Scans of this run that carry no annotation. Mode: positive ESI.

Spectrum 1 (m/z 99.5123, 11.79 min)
[76.9339, 27], [88.0045, 19], [89.0070, 20], [97.0083, 100]

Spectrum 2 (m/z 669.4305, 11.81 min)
[87.0441, 15], [203.1260, 3], [287.1879, 3], [646.4199, 4], [666.6596, 3], [666.7682, 7], [666.9587, 20], [667.1165, 10], [667.4549, 8], [669.4332, 100]

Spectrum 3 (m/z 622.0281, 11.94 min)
[87.0444, 13], [169.0578, 8], [210.9252, 8], [232.8171, 10], [233.0393, 7], [540.0073, 9], [619.3680, 32], [620.3670, 10], [620.3932, 9], [622.0301, 100]

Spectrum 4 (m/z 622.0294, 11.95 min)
[87.0450, 12], [233.1849, 14], [291.2243, 13], [413.9854, 14], [477.9971, 12], [540.0079, 15], [619.3644, 35], [619.4453, 15], [620.3704, 15], [622.0336, 100]

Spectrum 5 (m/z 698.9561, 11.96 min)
[87.0439, 18], [145.0899, 4], [184.0736, 6], [258.1668, 7], [675.4529, 6], [691.0072, 5], [695.9741, 32], [696.4773, 29], [696.9833, 7], [698.9526, 100]

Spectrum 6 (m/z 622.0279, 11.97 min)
[278.2579, 10], [453.6929, 9], [475.9966, 13], [556.6561, 9], [558.0695, 9], [573.3849, 9], [596.7340, 9], [619.3724, 37], [620.3791, 21], [622.0299, 100]

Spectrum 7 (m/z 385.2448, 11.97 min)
[103.0154, 9], [160.9935, 20], [185.0708, 9], [273.0807, 10], [273.1163, 15], [275.1153, 9], [283.1544, 7], [383.2769, 38], [383.3113, 18], [385.2467, 100]

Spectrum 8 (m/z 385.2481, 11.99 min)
[99.9713, 13], [118.9723, 10], [160.9935, 34], [186.0383, 9], [242.8488, 9], [273.1175, 32], [338.9312, 11], [341.1910, 15], [383.2808, 27], [385.2509, 100]

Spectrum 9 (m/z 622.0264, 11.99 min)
[147.1143, 14], [269.9334, 12], [385.7618, 12], [470.7966, 15], [477.9937, 15], [558.0177, 12], [618.4236, 39], [618.9105, 17], [619.3725, 23], [622.0278, 100]

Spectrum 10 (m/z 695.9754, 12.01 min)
[87.0447, 10], [118.0930, 13], [190.9053, 12], [200.1229, 17], [203.1336, 15], [285.8226, 12], [341.1817, 11], [475.3115, 16], [675.4630, 32], [695.9703, 100]

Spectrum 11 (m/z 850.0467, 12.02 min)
[245.9381, 10], [441.8909, 5], [563.9662, 6], [655.9527, 6], [675.9886, 11], [807.9136, 7], [807.9983, 100], [808.9854, 19], [810.0204, 5], [850.0466, 35]

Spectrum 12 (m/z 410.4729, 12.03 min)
[186.2170, 4], [240.8841, 4], [275.0188, 5], [284.8106, 5], [382.2143, 4], [390.7392, 4], [397.7883, 9], [400.2881, 5], [408.9364, 5], [410.4718, 100]

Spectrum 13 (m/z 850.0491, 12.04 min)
[236.9652, 6], [241.0985, 5], [386.7408, 6], [655.9708, 7], [682.5900, 5], [808.0067, 100], [809.0090, 10], [823.7846, 5], [846.5807, 6], [850.0441, 22]

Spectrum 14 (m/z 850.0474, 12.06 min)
[184.0719, 5], [184.8862, 9], [228.9378, 5], [319.9336, 6], [359.9430, 8], [655.9697, 6], [675.9728, 7], [694.0076, 5], [808.0021, 100], [808.9971, 15]

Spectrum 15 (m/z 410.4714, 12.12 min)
[161.9774, 4], [213.9715, 4], [262.0094, 4], [277.1578, 4], [347.8455, 5], [380.7710, 5], [388.7815, 5], [390.7857, 4], [402.4966, 5], [410.4722, 100]

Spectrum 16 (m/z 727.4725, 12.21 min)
[87.0443, 6], [664.4598, 5], [685.4354, 100], [686.4377, 40], [687.4387, 13], [704.4757, 5], [704.9706, 5], [725.0000, 14], [725.4948, 11], [727.4709, 89]

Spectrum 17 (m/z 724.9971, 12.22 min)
[87.0424, 9], [439.2072, 6], [495.2650, 14], [607.3921, 7], [663.4586, 18], [664.4573, 8], [685.4362, 100], [686.4420, 31], [687.4380, 9], [724.9928, 29]

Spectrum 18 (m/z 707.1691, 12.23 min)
[87.0438, 11], [355.0701, 10], [371.1006, 8], [495.2649, 10], [607.3933, 10], [663.4521, 21], [704.1495, 12], [704.4780, 7], [705.4600, 26], [707.1706, 100]

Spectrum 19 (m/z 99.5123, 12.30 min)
[88.5046, 6], [97.0088, 93], [97.5123, 8], [98.0089, 9], [99.5118, 100]

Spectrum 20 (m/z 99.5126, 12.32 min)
[87.9759, 16], [88.0048, 25], [97.0099, 100], [98.0086, 25]

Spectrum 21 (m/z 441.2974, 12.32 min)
[250.0467, 10], [352.6778, 26], [353.1819, 17], [353.6771, 18], [380.7047, 10], [389.7015, 16], [390.2125, 24], [390.7145, 30], [439.5104, 7], [441.2925, 100]

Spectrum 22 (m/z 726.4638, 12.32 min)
[439.2056, 3], [495.2651, 4], [551.3306, 4], [607.3894, 4], [663.4519, 9], [664.4559, 3], [685.4355, 100], [686.4403, 42], [687.4397, 7]

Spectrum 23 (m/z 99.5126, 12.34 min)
[88.0051, 93], [95.9971, 38], [97.0095, 24], [98.0063, 100]

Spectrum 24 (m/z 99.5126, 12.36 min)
[88.0029, 62], [94.1309, 11], [97.0109, 100]

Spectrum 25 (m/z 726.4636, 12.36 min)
[439.2028, 4], [495.2607, 7], [551.3339, 5], [607.3877, 4], [663.4565, 12], [664.4539, 7], [665.4562, 4], [685.4355, 100], [686.4385, 40], [687.4409, 8]

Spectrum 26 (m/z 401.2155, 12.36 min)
[119.0900, 15], [209.1038, 16], [329.4076, 16], [352.6794, 100], [353.1826, 48], [353.6740, 41], [354.1729, 40], [367.7303, 26], [389.7055, 20], [391.2127, 24]

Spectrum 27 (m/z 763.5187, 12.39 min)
[99.0941, 4], [101.0706, 100], [145.0845, 4], [158.9645, 5], [235.1588, 5], [296.1953, 4], [441.3065, 5], [761.4865, 6], [761.5895, 4], [763.5143, 17]

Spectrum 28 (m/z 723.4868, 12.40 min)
[327.0836, 3], [439.2041, 7], [495.2634, 10], [551.3240, 4], [607.3925, 7], [663.4567, 17], [664.4609, 11], [685.4364, 100], [686.4432, 35], [687.4484, 5]

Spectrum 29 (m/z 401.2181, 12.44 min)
[190.9037, 52], [352.6787, 59], [353.1748, 61], [353.6847, 67], [353.8027, 29], [389.7090, 100], [390.2099, 26], [391.2069, 30], [399.2494, 30], [399.3103, 29]

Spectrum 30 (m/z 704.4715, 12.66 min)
[99.0806, 5], [157.1214, 7], [184.0728, 44], [206.1383, 8], [681.4706, 6], [701.5602, 14], [701.9841, 36], [702.4960, 30], [702.5588, 9], [704.4686, 100]

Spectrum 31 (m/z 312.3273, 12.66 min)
[80.9467, 64], [173.0824, 81], [228.0516, 60], [250.9835, 51], [263.7229, 91], [270.2372, 72], [272.1765, 60], [307.8569, 51], [310.3139, 100], [310.6867, 55]

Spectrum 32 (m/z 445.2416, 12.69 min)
[80.9468, 10], [170.9429, 8], [332.7839, 9], [380.7091, 11], [381.7063, 8], [390.7099, 10], [397.6808, 10], [443.3366, 22], [443.7379, 9], [445.2420, 100]

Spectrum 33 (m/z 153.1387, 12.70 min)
[133.9317, 25], [153.1364, 100]

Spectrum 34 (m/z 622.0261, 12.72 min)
[87.0422, 11], [190.9089, 14], [284.8160, 14], [321.1651, 9], [618.3987, 16], [618.8721, 12], [619.3647, 79], [619.5344, 10], [620.3702, 33], [622.0274, 100]

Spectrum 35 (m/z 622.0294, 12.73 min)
[80.9465, 14], [157.1198, 11], [184.8885, 13], [233.1136, 12], [284.8077, 12], [497.8559, 15], [619.3712, 76], [619.4395, 24], [620.3660, 19], [622.0282, 100]

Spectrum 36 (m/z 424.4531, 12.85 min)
[200.2036, 3], [284.8095, 3], [302.8168, 3], [306.0895, 4], [317.0999, 3], [367.3573, 4], [371.6703, 4], [388.3368, 3], [422.3162, 4], [424.4506, 100]

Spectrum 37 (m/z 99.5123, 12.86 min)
[74.9371, 5], [88.0021, 25], [92.9488, 6], [97.0094, 100], [98.0075, 34]

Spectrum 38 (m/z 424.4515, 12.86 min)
[90.9761, 3], [192.9692, 3], [284.8162, 4], [334.1361, 3], [341.1973, 3], [388.1954, 3], [392.3588, 3], [418.2585, 3], [422.2341, 3], [424.4507, 100]

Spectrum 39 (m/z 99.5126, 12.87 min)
[86.9387, 4], [88.0069, 12], [94.9441, 8], [97.0108, 100], [97.9715, 11], [98.0050, 18]

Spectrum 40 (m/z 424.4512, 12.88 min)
[80.9473, 5], [156.9882, 4], [162.9121, 5], [184.8843, 5], [198.8769, 5], [200.2033, 9], [223.1678, 4], [242.8548, 4], [276.9036, 4], [424.4521, 100]

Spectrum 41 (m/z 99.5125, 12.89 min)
[74.9373, 8], [87.9842, 14], [88.0013, 14], [97.0100, 100]

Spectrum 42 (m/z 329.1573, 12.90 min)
[162.9028, 10], [191.9098, 14], [230.8888, 22], [263.9016, 16], [281.8959, 20], [284.8121, 18], [296.6820, 11], [307.0413, 10], [327.3798, 13], [329.1567, 100]

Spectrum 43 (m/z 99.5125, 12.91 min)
[76.9286, 15], [88.0053, 24], [93.9588, 11], [97.0112, 100], [97.0628, 21]

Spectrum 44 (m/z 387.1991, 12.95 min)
[80.9477, 30], [158.9947, 11], [184.8666, 10], [184.8880, 14], [324.2464, 10], [339.2144, 12], [385.2312, 26], [385.2545, 26], [385.2877, 11], [387.1976, 100]

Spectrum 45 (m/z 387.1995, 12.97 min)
[80.9485, 24], [184.8883, 15], [198.0881, 9], [216.9153, 7], [224.9762, 8], [252.8850, 7], [316.1852, 10], [374.2489, 9], [385.2965, 17], [387.2003, 100]

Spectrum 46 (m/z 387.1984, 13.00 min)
[80.9482, 14], [162.9033, 17], [184.8868, 30], [341.1940, 18], [356.7991, 15], [367.7733, 13], [385.1922, 11], [385.2538, 54], [385.2990, 17], [387.1992, 100]

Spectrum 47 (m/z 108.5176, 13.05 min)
[80.9351, 40], [87.9924, 100], [97.0097, 40], [98.0086, 90], [106.0136, 50]

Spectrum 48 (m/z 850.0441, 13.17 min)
[128.9453, 6], [133.1617, 7], [184.0710, 9], [411.9392, 8], [460.9936, 6], [543.9637, 10], [675.9854, 13], [719.4035, 7], [808.0017, 100], [850.0519, 47]

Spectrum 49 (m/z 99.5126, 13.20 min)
[79.0004, 9], [88.0038, 40], [89.0037, 5], [91.0055, 5], [92.9484, 4], [93.0003, 6], [96.9308, 3], [97.0108, 100], [97.1278, 4], [98.0076, 42]

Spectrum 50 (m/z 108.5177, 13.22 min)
[89.0072, 13], [96.0097, 7], [97.0091, 17], [98.0133, 100], [98.9497, 5], [106.0170, 12]

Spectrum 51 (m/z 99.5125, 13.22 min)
[79.0001, 4], [88.0043, 39], [96.9651, 2], [97.0096, 100], [98.0079, 35]

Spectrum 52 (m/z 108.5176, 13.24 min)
[96.0075, 5], [97.0091, 39], [98.0133, 100], [98.9849, 9], [99.9244, 3], [101.0618, 4], [106.0140, 23]

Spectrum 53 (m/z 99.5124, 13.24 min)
[74.9367, 5], [80.9798, 2], [88.0048, 33], [89.0032, 3], [92.9433, 5], [97.0093, 100], [97.1239, 3], [98.0092, 17]

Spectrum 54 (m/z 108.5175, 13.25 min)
[79.9383, 21], [87.0102, 14], [89.0098, 13], [95.0316, 10], [97.0049, 13], [98.0135, 100], [98.1335, 16], [106.0138, 31], [107.0161, 13]

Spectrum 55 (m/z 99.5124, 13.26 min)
[88.0049, 25], [89.0011, 5], [89.9891, 3], [92.9437, 3], [96.0118, 5], [97.0100, 100], [97.1238, 3], [98.0076, 13]

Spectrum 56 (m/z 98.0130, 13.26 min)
[74.9362, 30], [87.9855, 39], [88.0070, 86], [89.0058, 20], [94.9414, 24], [98.0132, 100]

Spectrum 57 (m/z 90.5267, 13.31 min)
[78.9364, 13], [79.0190, 25], [79.0981, 11], [87.0044, 37], [88.0028, 71], [88.0249, 100], [88.0781, 11]

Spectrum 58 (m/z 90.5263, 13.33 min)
[77.0165, 10], [79.0174, 21], [83.9939, 10], [84.9441, 7], [86.0164, 11], [87.0024, 54], [88.0051, 49], [88.0225, 100]

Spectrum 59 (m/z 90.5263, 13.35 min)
[79.0182, 22], [86.9880, 10], [87.0036, 45], [88.0084, 19], [88.0239, 100], [89.0020, 10]

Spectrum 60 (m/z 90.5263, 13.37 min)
[79.0187, 63], [82.0122, 5], [86.0155, 7], [87.0033, 51], [88.0036, 15], [88.0225, 100]

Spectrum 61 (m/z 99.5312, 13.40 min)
[82.9961, 9], [87.0021, 21], [88.0032, 41], [88.0187, 13], [88.9916, 6], [90.9492, 10], [96.0097, 66], [97.0104, 100], [97.0256, 38], [98.0073, 8]

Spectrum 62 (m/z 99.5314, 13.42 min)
[87.0050, 100], [88.0019, 19], [88.0776, 15], [88.1137, 15], [89.0064, 15], [90.9475, 23], [91.0489, 12], [92.0491, 20], [96.0098, 68], [97.0106, 77]

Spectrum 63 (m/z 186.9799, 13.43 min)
[114.9694, 28], [119.9747, 35], [141.9833, 27], [142.9948, 37], [145.9534, 26], [163.0028, 48], [163.9372, 46], [163.9651, 72], [181.9512, 100], [181.9739, 39]

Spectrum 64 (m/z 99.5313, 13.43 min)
[74.9357, 8], [79.0206, 37], [87.0042, 80], [88.0031, 36], [88.0241, 27], [89.0713, 10], [96.0106, 100], [97.0099, 61], [97.0317, 17], [98.0077, 39]

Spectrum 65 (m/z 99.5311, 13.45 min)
[79.0188, 35], [87.0036, 39], [87.0281, 8], [88.0028, 15], [88.0241, 26], [90.9487, 31], [96.0101, 47], [97.0103, 100], [98.0028, 8], [98.0305, 9]

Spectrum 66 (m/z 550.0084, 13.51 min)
[133.9705, 14], [357.9132, 15], [431.9417, 13], [526.4910, 34], [526.9905, 100], [527.4929, 24], [527.9864, 25], [528.9980, 25], [536.9968, 43], [537.9967, 13]

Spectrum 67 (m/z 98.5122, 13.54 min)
[81.9577, 6], [87.0044, 100], [88.0013, 8], [88.0236, 7], [89.0052, 10], [89.0271, 7], [90.9467, 10], [95.0120, 19], [96.0083, 67], [97.0077, 8]

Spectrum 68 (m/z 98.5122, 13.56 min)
[86.0084, 9], [87.0036, 51], [90.9481, 6], [92.9508, 6], [95.0098, 30], [96.0094, 100], [97.0120, 9]

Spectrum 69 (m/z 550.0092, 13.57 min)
[133.9740, 11], [519.5038, 14], [525.9977, 14], [526.5052, 19], [526.9943, 100], [527.4978, 36], [527.9951, 14], [537.5135, 13], [538.4957, 35], [539.5020, 13]

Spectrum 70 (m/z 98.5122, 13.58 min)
[77.9958, 7], [86.0082, 8], [87.0061, 86], [90.9486, 6], [96.0087, 100], [96.0299, 2], [97.0064, 13]

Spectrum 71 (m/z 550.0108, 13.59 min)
[115.9600, 48], [133.9697, 43], [494.2788, 11], [526.9908, 100], [527.3870, 12], [527.4965, 74], [527.9860, 20], [536.9815, 12], [537.9986, 19], [539.0068, 14]

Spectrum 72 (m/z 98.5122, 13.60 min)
[86.0058, 13], [86.8713, 6], [86.9394, 9], [87.0050, 63], [87.0484, 8], [90.9480, 10], [90.9646, 6], [95.0345, 7], [96.0093, 100], [97.0099, 10]

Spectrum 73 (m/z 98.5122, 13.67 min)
[77.9983, 5], [86.0059, 6], [86.9076, 2], [86.9554, 3], [87.0049, 55], [90.9481, 4], [95.0107, 8], [96.0091, 100], [96.9787, 3], [97.0106, 6]

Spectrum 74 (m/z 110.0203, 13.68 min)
[78.0001, 12], [86.0065, 17], [87.0043, 100], [95.0115, 5], [96.0093, 83], [98.0142, 28], [99.0140, 36], [99.9498, 6], [105.0167, 4], [108.0186, 8]

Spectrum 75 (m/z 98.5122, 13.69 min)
[74.9531, 2], [77.9996, 7], [86.0086, 5], [87.0036, 100], [88.0036, 5], [90.9474, 17], [95.0095, 4], [95.9809, 3], [96.0093, 95], [97.0091, 2]

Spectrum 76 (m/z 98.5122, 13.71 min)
[77.9551, 2], [78.0013, 4], [86.0064, 8], [87.0044, 81], [87.0561, 4], [88.0051, 4], [90.9459, 8], [95.0114, 14], [96.0088, 100], [97.0080, 7]

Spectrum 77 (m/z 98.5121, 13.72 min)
[77.9993, 8], [86.0072, 6], [87.0044, 63], [90.9460, 2], [95.0129, 2], [96.0097, 100]

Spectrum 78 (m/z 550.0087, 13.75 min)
[113.9637, 7], [115.9593, 29], [133.9697, 21], [229.9230, 6], [470.9886, 6], [526.0003, 10], [526.9929, 100], [527.4902, 34], [527.9922, 12], [538.5009, 10]

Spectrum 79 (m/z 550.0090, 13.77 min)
[113.9640, 4], [115.9603, 18], [133.9701, 23], [151.9804, 5], [247.9324, 6], [525.9954, 5], [526.4977, 5], [526.9927, 100], [527.4918, 19], [538.5012, 10]

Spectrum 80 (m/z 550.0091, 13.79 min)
[113.9612, 4], [115.9610, 13], [133.9688, 18], [151.9825, 7], [525.9961, 8], [526.9924, 100], [527.4955, 21], [527.9940, 6], [538.5004, 17], [538.9954, 5]

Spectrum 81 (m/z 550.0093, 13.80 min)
[115.9600, 10], [133.9697, 18], [151.9813, 7], [321.9309, 6], [526.0008, 5], [526.9926, 100], [527.4920, 20], [527.9905, 5], [537.4995, 3], [538.5037, 10]

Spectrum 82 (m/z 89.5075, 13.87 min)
[77.9989, 7], [86.0052, 6], [87.0045, 100]

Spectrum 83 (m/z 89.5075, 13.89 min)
[77.9988, 4], [86.0073, 7], [87.0042, 100]

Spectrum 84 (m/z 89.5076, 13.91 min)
[77.9971, 3], [86.0064, 9], [87.0043, 100]

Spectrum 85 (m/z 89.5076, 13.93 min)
[78.0007, 5], [86.0067, 9], [87.0039, 100], [88.0076, 3]

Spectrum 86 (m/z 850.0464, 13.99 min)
[543.9611, 6], [544.6735, 5], [563.9564, 5], [635.9723, 4], [675.9838, 7], [808.0024, 100], [808.9177, 5], [809.0056, 22], [810.0074, 4], [850.0494, 31]

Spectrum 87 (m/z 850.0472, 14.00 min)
[243.9427, 6], [245.9346, 5], [451.9525, 5], [543.9678, 7], [655.9880, 5], [675.9771, 18], [807.9998, 100], [809.0109, 12], [810.0099, 5], [850.0495, 51]

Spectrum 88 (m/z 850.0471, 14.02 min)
[180.1375, 5], [212.9152, 5], [245.9383, 6], [543.9667, 7], [675.9816, 15], [807.8398, 5], [807.9022, 7], [807.9968, 100], [808.9922, 15], [850.0568, 25]

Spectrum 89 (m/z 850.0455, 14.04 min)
[220.9669, 3], [228.9095, 3], [245.9409, 4], [449.9580, 3], [563.9638, 3], [675.9847, 9], [807.8368, 3], [808.0015, 100], [809.0069, 15], [850.0413, 27]

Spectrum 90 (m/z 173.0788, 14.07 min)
[112.9610, 11], [130.9682, 27], [131.9351, 15], [131.9501, 15], [148.9765, 100], [149.9422, 18], [150.0171, 61], [150.9753, 29], [167.9500, 13], [173.0809, 51]

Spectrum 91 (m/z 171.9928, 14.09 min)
[130.0093, 19], [130.9614, 17], [132.0044, 30], [137.9653, 11], [148.0193, 32], [148.9784, 59], [150.0148, 100], [160.0714, 12], [162.0022, 12], [167.9994, 14]

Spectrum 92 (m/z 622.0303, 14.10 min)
[331.9410, 5], [411.9810, 7], [413.9786, 7], [415.9732, 6], [433.7497, 5], [469.8153, 4], [540.0042, 12], [558.0014, 5], [561.2051, 4], [622.0256, 100]

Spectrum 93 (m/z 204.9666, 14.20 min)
[118.9426, 16], [123.9491, 19], [131.9769, 17], [136.9784, 25], [158.9648, 14], [163.9445, 21], [181.9516, 26], [186.9572, 100], [195.9665, 13], [204.9669, 98]

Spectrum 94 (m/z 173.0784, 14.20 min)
[132.0034, 33], [137.0792, 17], [143.9976, 18], [148.9787, 45], [149.9399, 20], [150.0136, 100], [150.9707, 18], [166.9400, 15], [168.0230, 22], [173.0791, 51]

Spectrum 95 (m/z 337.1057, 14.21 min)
[132.9717, 13], [186.0997, 19], [237.0323, 15], [266.9183, 12], [268.8389, 12], [276.8765, 16], [296.0915, 10], [314.8640, 13], [316.8881, 10], [337.1033, 100]

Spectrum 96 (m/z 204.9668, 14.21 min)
[114.9739, 21], [128.9505, 13], [146.9593, 16], [176.0136, 12], [177.9697, 15], [181.9494, 31], [182.9512, 13], [186.9580, 59], [195.9799, 19], [204.9665, 100]

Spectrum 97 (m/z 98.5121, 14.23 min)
[77.9985, 13], [86.9297, 5], [86.9772, 5], [87.0037, 88], [88.0254, 7], [88.9526, 5], [90.9469, 4], [95.0113, 6], [96.0093, 100]

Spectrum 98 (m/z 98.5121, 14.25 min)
[81.0703, 5], [86.0036, 2], [87.0044, 79], [90.9495, 10], [95.0307, 6], [95.9838, 5], [96.0103, 100], [96.1201, 4]

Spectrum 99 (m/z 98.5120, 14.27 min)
[78.0000, 7], [87.0034, 62], [95.0053, 5], [96.0094, 100], [97.0120, 6]

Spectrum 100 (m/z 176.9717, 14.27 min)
[90.9504, 9], [106.9905, 10], [114.9730, 64], [116.0638, 8], [118.9217, 11], [128.9504, 27], [138.9752, 8], [146.9599, 18], [158.9621, 22], [176.9738, 100]

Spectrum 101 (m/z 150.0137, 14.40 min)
[100.0248, 7], [129.0271, 7], [132.0078, 12], [132.0974, 7], [139.0172, 8], [144.9787, 9], [150.0134, 100]

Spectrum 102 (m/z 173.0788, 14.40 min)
[113.9390, 14], [131.9327, 9], [132.0045, 29], [143.9975, 11], [148.9534, 9], [149.9929, 15], [150.0139, 100], [161.9978, 9], [168.0236, 13], [173.0801, 82]

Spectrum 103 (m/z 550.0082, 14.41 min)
[115.9653, 31], [247.9367, 20], [273.8035, 14], [383.8881, 18], [521.2578, 13], [526.9921, 100], [527.4897, 38], [528.0037, 14], [528.9908, 13], [542.5371, 15]

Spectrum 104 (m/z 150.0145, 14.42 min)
[87.0435, 8], [126.9662, 8], [131.9955, 5], [132.1010, 8], [136.9593, 8], [138.0063, 5], [142.9472, 14], [150.0144, 100]

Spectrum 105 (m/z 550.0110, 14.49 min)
[143.9443, 10], [151.9798, 9], [229.9242, 20], [250.9409, 11], [295.8902, 10], [526.9875, 100], [527.4930, 30], [528.4961, 9], [536.9966, 12], [539.0087, 10]

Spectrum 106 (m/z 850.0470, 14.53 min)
[245.9362, 3], [319.9348, 3], [411.9402, 3], [635.9896, 3], [655.9705, 4], [675.9733, 11], [807.9984, 100], [809.0002, 22], [810.0220, 8], [850.0524, 21]

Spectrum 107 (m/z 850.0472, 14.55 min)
[185.9485, 3], [299.9224, 4], [431.9442, 5], [543.9722, 5], [675.9813, 10], [676.9688, 4], [807.9998, 100], [808.2874, 4], [809.0074, 20], [850.0444, 28]

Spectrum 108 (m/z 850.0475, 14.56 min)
[245.9390, 5], [411.9723, 4], [431.9532, 4], [563.9681, 5], [675.9736, 6], [695.9789, 4], [808.0020, 100], [808.9061, 5], [809.0010, 16], [850.0526, 51]

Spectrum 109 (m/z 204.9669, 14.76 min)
[128.9480, 10], [146.9616, 15], [163.9420, 12], [174.1732, 13], [177.9672, 23], [181.9482, 35], [182.9643, 10], [186.9547, 27], [187.0921, 20], [204.9664, 100]

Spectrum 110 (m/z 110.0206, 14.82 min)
[87.0034, 100], [88.0047, 11], [96.0098, 68], [96.0452, 20], [96.0947, 8], [99.0154, 40], [106.0124, 25]

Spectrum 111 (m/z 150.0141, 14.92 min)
[104.0098, 10], [126.9708, 17], [131.9316, 4], [132.0035, 13], [140.0320, 9], [144.9799, 14], [146.0345, 10], [150.0153, 100]

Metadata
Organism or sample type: Mus musculus
Mass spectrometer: Bruker impact HD (Q-TOF)
Preparation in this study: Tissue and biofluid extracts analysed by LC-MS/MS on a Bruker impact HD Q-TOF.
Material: urine
Treatment: poly(I:C) (maternal immune stimulation)
Time: embryonic day 17.5
Data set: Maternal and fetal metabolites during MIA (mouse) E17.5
